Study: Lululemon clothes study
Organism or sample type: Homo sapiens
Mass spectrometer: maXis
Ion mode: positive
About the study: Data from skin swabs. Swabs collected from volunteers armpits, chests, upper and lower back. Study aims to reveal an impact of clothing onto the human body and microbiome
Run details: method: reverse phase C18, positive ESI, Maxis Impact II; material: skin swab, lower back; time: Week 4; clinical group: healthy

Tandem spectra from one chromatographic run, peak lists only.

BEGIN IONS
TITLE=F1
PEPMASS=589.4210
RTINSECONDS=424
97.1039 783
109.0876 729
113.1325 675
122.0740 864
133.0315 783
133.0890 675
134.0879 675
143.0846 702
156.9899 702
177.1141 594
182.0404 594
225.1127 729
235.1512 621
249.1382 892
257.2342 648
261.1167 621
261.1746 675
297.1858 567
330.2353 729
333.2058 567
337.1154 999
379.2715 702
401.2653 702
403.3304 648
426.3015 567
428.7721 675
439.3248 702
448.2628 621
498.2046 702
499.2897 648
543.5861 756
545.3287 567
581.8840 594
585.8588 621
586.3843 675
586.4373 621
END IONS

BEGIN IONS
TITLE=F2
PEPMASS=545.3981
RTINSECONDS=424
121.1034 196
144.0755 221
153.1708 196
166.0909 215
175.1056 228
197.2267 171
239.1441 177
245.0811 196
265.1709 190
283.1766 190
298.1616 253
304.1924 209
308.2278 164
327.2059 190
329.2800 247
329.3187 430
333.1933 171
338.1034 209
347.2148 183
404.7234 171
429.2960 215
439.2532 247
449.3344 183
457.2333 215
515.8584 183
525.2712 240
525.3870 171
529.3199 171
538.3521 177
545.4048 999
END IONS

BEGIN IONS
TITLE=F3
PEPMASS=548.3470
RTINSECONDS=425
89.0517 193
125.1315 175
133.0882 590
133.1188 193
188.1007 229
208.1420 175
210.0974 175
221.1362 301
233.0742 205
243.1519 205
298.1649 199
320.1870 217
330.3004 199
333.1899 205
395.7235 277
397.1192 175
414.2498 169
421.2385 265
439.2379 169
469.2559 169
470.6806 175
507.2015 175
528.9763 169
537.3539 217
537.3793 457
545.3557 253
545.3970 668
545.5066 169
546.3673 175
546.4023 999
END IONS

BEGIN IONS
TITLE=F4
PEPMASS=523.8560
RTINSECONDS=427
97.1020 507
133.0876 999
163.0737 412
177.1206 571
191.0979 507
200.0990 460
209.0193 460
221.1415 729
227.1281 412
227.1702 396
232.1224 460
238.1442 412
245.1341 523
254.1422 444
265.1353 491
276.0831 460
291.2048 396
364.2055 428
376.2061 412
385.1778 444
391.1927 380
393.1331 491
400.2726 428
403.2264 523
405.2381 507
415.7713 491
417.2507 507
422.2447 396
436.2852 444
483.1943 396
503.2715 698
511.0706 396
515.9987 444
END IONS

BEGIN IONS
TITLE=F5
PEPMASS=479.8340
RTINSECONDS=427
89.0606 999
97.1020 270
99.1179 290
123.1170 300
131.0704 310
133.0867 330
151.0952 390
177.1126 350
207.0460 320
210.1194 390
221.1356 390
241.1439 310
261.1296 390
275.0352 270
283.1729 589
285.2790 360
289.1601 460
329.3085 290
352.2574 440
355.1638 310
373.2046 390
377.2111 290
384.0140 270
399.3081 340
403.2330 360
418.4720 380
421.7742 290
427.3013 350
428.2898 380
436.8469 280
461.3263 310
468.8463 310
471.3216 599
472.3023 420
474.9113 340
END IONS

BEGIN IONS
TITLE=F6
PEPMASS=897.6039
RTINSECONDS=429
131.0659 21
177.1328 21
221.1002 21
223.0976 16
249.1133 22
264.8729 21
289.0951 22
290.2475 19
310.1855 21
319.1618 22
354.1965 16
386.8605 21
419.2385 19
434.9637 24
465.3303 27
570.1983 18
599.3898 22
603.9620 23
635.7760 17
636.2230 22
640.9989 17
644.1287 25
682.4790 16
683.3116 24
696.3669 16
717.4078 16
808.0958 24
876.4133 26
876.6154 24
877.5456 22
889.2474 19
893.5310 17
893.6720 19
894.6594 16
895.6592 20
897.6136 999
END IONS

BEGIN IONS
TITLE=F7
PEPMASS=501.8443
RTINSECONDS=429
89.0593 608
99.0446 651
133.0891 739
177.0957 716
184.8782 760
189.0772 434
198.0676 673
207.0605 955
210.1265 912
217.1089 456
239.1473 456
247.0838 434
249.1541 456
252.8930 565
267.1530 630
285.2748 999
286.2881 478
303.2070 608
313.0295 673
321.1323 608
327.2458 543
330.2500 651
333.1952 651
363.2259 695
377.1977 695
384.7326 630
385.2680 543
387.2249 651
395.2091 825
418.2441 434
443.1298 500
454.7672 847
478.2680 500
484.1305 847
END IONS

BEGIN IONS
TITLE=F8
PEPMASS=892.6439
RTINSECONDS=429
89.0612 261
95.0331 163
117.0723 140
117.0919 103
133.0876 224
160.9850 103
173.1506 159
177.1057 229
178.1175 107
197.2239 135
204.1307 107
219.1295 131
221.1387 107
229.1406 112
285.2808 112
286.2915 126
303.0579 117
320.0733 112
355.2392 140
388.1307 117
435.2690 163
521.3054 98
533.3370 121
545.3570 131
550.2651 131
561.1187 131
591.2849 117
607.2063 140
615.4142 112
641.7907 107
651.4427 121
695.4161 98
768.1752 98
788.4536 131
881.9639 112
892.6525 999
END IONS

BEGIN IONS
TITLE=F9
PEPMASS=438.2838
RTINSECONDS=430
89.0443 98
89.0593 100
91.0759 89
101.0685 75
127.1491 75
131.0750 112
133.0592 72
133.0846 75
171.1022 75
177.1119 77
198.2301 89
201.0016 75
220.9373 72
235.1513 89
237.1865 95
276.1494 77
295.1844 100
303.1445 75
321.2607 77
329.6856 112
338.1976 106
372.2344 72
375.1988 92
375.2258 77
400.3206 72
419.2139 80
435.7815 146
436.2682 86
438.2880 999
END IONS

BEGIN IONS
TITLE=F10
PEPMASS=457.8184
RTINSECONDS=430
83.0833 644
99.1160 644
112.1161 644
133.0845 910
139.1435 822
141.1521 689
144.0773 800
177.1114 666
179.1262 622
188.1035 910
200.0371 644
210.1120 622
239.1534 644
285.2848 622
290.1592 711
315.1506 888
324.9047 711
333.1901 622
340.7072 644
341.0565 622
353.2151 666
393.2083 755
421.2469 777
437.2388 999
438.2384 644
442.3670 711
449.8153 666
453.2013 711
END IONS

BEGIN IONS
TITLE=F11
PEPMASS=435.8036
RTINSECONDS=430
89.0585 605
114.1367 252
117.0874 313
127.1480 262
133.0872 999
151.9361 303
177.1093 424
188.1048 323
197.2265 363
220.9788 313
233.0716 303
233.0975 373
249.1132 333
254.1487 313
255.1465 303
283.1772 444
285.2360 282
319.1938 272
322.2645 262
329.1880 686
329.3060 262
330.2381 424
339.2861 383
377.2190 454
391.3623 313
399.2694 343
427.2932 353
428.2570 363
428.3106 404
428.7641 444
434.1499 272
END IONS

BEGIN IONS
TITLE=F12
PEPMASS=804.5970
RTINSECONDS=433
89.0631 182
97.1019 182
117.0893 176
133.0842 295
135.0881 153
173.1398 182
175.0922 142
177.1107 397
197.2216 182
207.1431 153
221.1086 136
223.1507 153
236.1536 131
241.1652 131
283.0954 131
283.1758 131
293.1703 131
329.3018 182
343.0706 136
411.2958 142
420.2046 153
440.2703 148
471.2447 176
547.4041 159
559.2934 131
585.3038 153
643.4099 153
669.8476 204
740.4229 142
743.4172 153
754.9293 170
755.4437 136
763.4122 136
801.4932 142
802.5847 136
804.6077 999
END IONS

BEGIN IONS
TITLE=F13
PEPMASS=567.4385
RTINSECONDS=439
89.0628 255
104.0573 170
117.0960 163
131.0704 163
133.0862 503
141.1616 124
176.1059 209
177.1161 405
178.1175 189
182.0405 157
188.0271 144
197.2248 215
198.2273 242
205.1506 215
221.1376 522
239.1500 163
241.2600 176
245.1405 189
251.1668 163
262.1831 202
265.1646 333
266.0831 150
266.1481 150
267.1790 196
283.1665 176
285.2881 235
315.2178 202
320.1195 215
327.2050 183
371.0711 157
371.1440 163
371.2260 575
373.2225 157
374.3275 131
559.3179 196
567.4442 999
END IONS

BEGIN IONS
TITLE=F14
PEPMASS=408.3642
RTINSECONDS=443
89.0594 104
99.0803 93
107.0753 101
123.0840 72
128.1188 91
133.0845 78
151.1003 91
163.9983 78
177.0958 67
177.1249 65
189.1074 44
195.1238 611
196.1190 88
215.9749 39
241.2585 111
253.0958 67
285.2681 49
286.2276 31
286.2747 36
329.3170 88
334.8259 98
349.2554 41
383.2070 57
387.8131 67
389.8040 65
390.1972 60
391.1459 47
391.3425 999
392.3049 91
392.3469 316
393.0269 60
393.3033 62
393.3487 54
394.3506 47
406.1674 47
406.3521 31
END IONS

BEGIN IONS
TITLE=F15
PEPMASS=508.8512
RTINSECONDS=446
89.0593 466
101.0965 549
117.0938 583
127.1468 400
131.1069 483
133.0750 400
133.0897 516
134.0880 450
162.0403 633
177.0877 483
188.1077 682
195.1801 400
211.1322 450
239.1410 466
240.1491 433
271.2076 450
271.7129 566
325.2816 400
343.3183 483
367.1837 416
375.2025 999
385.1310 400
417.7065 583
419.2179 416
421.7865 416
427.2890 566
435.3706 483
443.2931 483
457.3144 666
481.2576 416
485.3492 433
492.9468 416
500.3354 483
500.8575 549
502.2579 516
507.2645 549
END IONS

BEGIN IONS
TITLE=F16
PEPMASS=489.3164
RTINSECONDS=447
89.0580 178
97.1038 81
133.0877 147
139.1432 81
141.1684 74
153.1631 78
161.1186 64
167.0957 97
188.1086 66
221.1391 142
232.1281 76
255.9482 90
256.2669 76
315.7476 76
320.1794 95
329.1860 66
334.1948 66
359.7680 66
373.7374 74
414.1235 69
437.2382 64
471.3192 64
475.3229 71
478.2363 66
478.3288 69
478.8188 66
486.1295 78
486.3271 78
487.3311 128
489.3203 999
END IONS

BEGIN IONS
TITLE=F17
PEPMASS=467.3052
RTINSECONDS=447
85.1011 64
87.0521 92
89.0637 90
107.0709 101
137.0930 75
161.0984 64
177.1160 61
195.0990 84
234.1471 78
255.2636 66
271.2235 72
329.0957 64
337.2782 78
337.7392 104
351.2110 101
362.2161 66
377.2142 75
378.2167 75
387.8394 92
424.7766 124
437.2315 101
443.2984 61
457.3177 64
465.7115 58
467.3063 999
END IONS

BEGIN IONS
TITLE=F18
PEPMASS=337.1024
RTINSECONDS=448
221.0789 80
250.9012 85
252.8322 159
272.8461 85
337.1025 999
END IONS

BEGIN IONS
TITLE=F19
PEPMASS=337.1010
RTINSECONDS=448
263.0607 139
275.2663 109
290.8650 139
337.1028 999
END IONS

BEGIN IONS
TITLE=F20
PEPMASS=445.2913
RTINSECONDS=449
133.0774 106
162.9872 73
168.0936 124
177.1061 132
188.1034 124
221.1384 113
223.1657 73
287.1375 95
309.1689 99
329.1910 113
333.2021 70
369.1437 91
369.2929 88
377.2031 88
393.2158 132
393.3461 91
399.2452 110
442.4546 88
443.7793 113
445.2950 999
END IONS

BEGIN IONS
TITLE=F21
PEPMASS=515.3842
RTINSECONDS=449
89.0592 906
153.0894 937
155.0620 843
173.1006 906
175.1319 749
177.1061 968
203.0621 999
213.0258 781
225.2501 500
239.1501 687
288.8205 437
301.0846 562
304.9986 531
322.9760 843
325.2168 437
353.2185 968
375.3026 781
397.2422 843
399.7786 437
413.1763 406
435.3495 812
440.2038 719
453.2433 593
462.7386 906
473.8701 500
496.3481 687
507.6635 937
513.3464 593
END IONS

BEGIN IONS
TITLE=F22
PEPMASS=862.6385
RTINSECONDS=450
89.0594 402
97.1021 390
117.0895 317
118.9654 378
173.1533 378
177.1100 329
195.0134 329
203.0312 475
212.2450 207
221.1063 244
221.1388 402
223.1542 317
227.1014 329
239.1475 256
301.0679 305
337.1293 305
341.1488 305
415.9058 207
465.2189 256
465.7946 183
493.3498 268
533.7421 268
618.7142 195
635.4048 256
653.4371 256
690.5829 317
717.7869 244
753.4983 573
765.5432 402
782.4793 329
807.5529 219
810.8499 378
817.5438 268
819.4582 244
845.4978 231
862.6460 999
END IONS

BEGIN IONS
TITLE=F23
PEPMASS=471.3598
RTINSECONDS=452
87.0430 85
185.0325 21
239.1442 74
248.9718 74
257.0363 103
281.2493 113
284.8309 106
286.9657 42
307.1067 106
318.1628 60
341.0749 92
373.2225 74
391.0590 99
391.3387 89
411.3208 78
431.7507 89
454.3552 131
455.3321 67
469.1786 39
469.3210 81
471.3666 999
END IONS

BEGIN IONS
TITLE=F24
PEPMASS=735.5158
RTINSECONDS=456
178.1308 279
213.1337 270
287.1481 180
292.2732 189
293.0874 162
293.2170 162
298.9326 189
305.1486 225
354.8040 279
371.1135 126
386.7470 135
392.2928 171
423.3466 198
427.2482 171
429.7587 144
459.2332 153
469.2867 243
479.2572 153
496.3621 207
497.3964 225
529.8704 153
560.4067 162
590.3024 117
603.4141 180
635.4648 207
648.4525 135
649.3910 162
650.4113 261
650.7619 252
667.4700 198
696.5405 153
721.4301 171
731.5696 189
733.4723 162
733.8445 144
735.5140 999
END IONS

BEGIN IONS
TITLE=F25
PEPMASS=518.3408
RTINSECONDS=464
89.0497 162
144.0722 169
177.1191 208
177.9789 130
221.1433 208
258.1448 182
261.1516 130
268.9031 156
305.1616 117
313.0005 136
314.2772 136
333.1786 188
377.2103 188
389.3115 117
399.2724 123
404.2660 227
421.2500 188
461.0901 110
471.3324 130
480.7480 117
487.4211 149
499.3555 136
500.6603 175
515.3779 214
515.8393 136
516.3412 130
516.3573 123
516.4005 214
516.8394 149
518.3427 999
END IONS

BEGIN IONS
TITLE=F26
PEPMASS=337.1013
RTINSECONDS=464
198.1820 52
274.1074 93
318.3077 103
322.1636 62
335.1018 65
337.1047 999
END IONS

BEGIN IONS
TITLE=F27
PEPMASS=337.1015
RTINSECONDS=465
202.0017 83
208.8144 69
229.0766 102
242.9961 102
319.1822 116
335.1819 111
335.2184 111
337.1037 999
END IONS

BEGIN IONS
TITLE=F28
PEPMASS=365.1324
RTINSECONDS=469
101.9171 106
237.0790 132
252.8865 174
303.2032 85
363.0434 127
363.1610 111
365.1360 999
END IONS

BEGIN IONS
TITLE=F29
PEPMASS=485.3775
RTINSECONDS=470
189.1099 221
195.1252 278
241.0047 178
287.0600 193
325.2743 157
372.8069 257
399.0543 100
405.3588 107
438.7969 257
452.2688 271
468.6996 171
470.2789 57
483.3329 107
485.3847 999
END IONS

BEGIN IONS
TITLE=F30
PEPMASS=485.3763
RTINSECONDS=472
163.0457 187
195.1189 144
352.8857 108
370.8140 158
384.6699 180
405.3601 223
411.7407 43
447.3273 144
477.7669 137
483.2192 108
483.3068 108
483.3856 122
485.3784 999
END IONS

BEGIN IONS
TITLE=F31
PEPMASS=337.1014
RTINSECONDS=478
81.0717 144
173.1322 114
190.9080 150
200.9535 132
295.1945 108
302.2089 132
335.1463 138
337.1029 999
END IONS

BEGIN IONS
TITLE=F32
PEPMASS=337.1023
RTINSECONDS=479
123.0838 64
155.1662 77
203.1756 44
312.8601 30
320.2939 50
335.1389 53
335.2210 83
337.1058 999
END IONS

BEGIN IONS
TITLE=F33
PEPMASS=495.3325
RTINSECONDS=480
115.0961 557
115.1143 488
116.1131 581
133.0820 999
155.1067 743
173.1557 604
231.1948 860
285.9846 604
331.2058 418
332.0290 418
371.2435 604
383.2415 604
419.3237 534
430.2950 674
445.2909 627
453.3324 534
459.2667 395
485.3533 465
493.2252 395
493.3490 627
END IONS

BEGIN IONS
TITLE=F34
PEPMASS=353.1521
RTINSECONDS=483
115.1130 307
251.2735 150
313.2824 94
331.2987 142
349.4219 87
353.1555 999
END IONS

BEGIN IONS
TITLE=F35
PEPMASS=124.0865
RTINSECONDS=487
113.0095 192
124.0865 999
END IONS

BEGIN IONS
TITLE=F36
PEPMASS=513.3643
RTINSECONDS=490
97.0625 257
101.0942 257
115.1101 348
116.1150 376
116.1451 275
117.0902 504
173.1542 999
175.1300 293
175.1351 220
177.1217 330
214.1459 165
215.1700 165
231.1924 275
233.1485 238
233.1789 165
250.2201 339
291.2137 266
310.2231 220
325.2987 302
331.8360 293
347.2807 165
352.8361 238
369.2654 156
408.3120 165
424.9980 156
429.2578 202
436.3756 156
443.7322 247
446.3159 183
487.3242 174
511.3214 348
END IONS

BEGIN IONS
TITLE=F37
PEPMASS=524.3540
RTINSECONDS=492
117.0889 184
162.9336 238
173.1514 161
214.1635 177
231.1969 323
243.9378 161
313.1943 223
331.2126 200
369.2562 261
372.2451 138
388.2710 254
448.2958 238
465.7115 177
504.3344 238
522.5958 891
524.3615 999
END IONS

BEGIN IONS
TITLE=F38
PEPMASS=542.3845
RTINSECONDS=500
81.0321 289
115.0746 239
115.1112 408
117.0721 190
117.0927 929
118.9043 232
135.0048 232
173.1524 999
174.1570 225
175.1256 176
175.1660 176
177.1404 176
193.1375 218
214.1535 211
231.1933 218
232.1889 197
233.1698 190
234.1685 232
243.1765 190
251.1789 218
253.0097 169
254.0085 190
272.1920 267
289.2303 190
290.1553 239
291.0719 204
291.2180 239
291.2486 183
370.2653 176
373.1833 190
429.2954 169
485.3331 274
487.3219 211
540.4142 176
540.5300 211
540.7568 232
END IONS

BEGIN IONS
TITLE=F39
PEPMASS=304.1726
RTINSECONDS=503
91.0510 218
103.9819 50
113.0599 999
212.8744 227
217.8779 126
243.8787 252
279.9144 218
280.9015 176
281.8970 160
287.1102 252
END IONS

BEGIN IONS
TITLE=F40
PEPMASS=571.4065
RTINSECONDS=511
76.0766 239
81.0331 707
115.0725 407
115.1115 575
116.1153 256
117.0904 999
155.1067 300
159.1381 239
162.9084 248
173.1537 937
174.1593 256
175.1346 442
176.1322 248
192.1674 265
206.0785 239
214.1580 283
231.1951 928
232.1992 221
233.1338 239
233.1729 460
235.2030 265
243.1705 221
272.2025 265
284.8206 239
291.2183 416
296.8974 239
311.2207 221
312.2263 239
336.9971 239
348.2842 265
430.2813 230
439.3477 221
463.3600 221
476.2836 230
485.3577 256
539.5031 265
END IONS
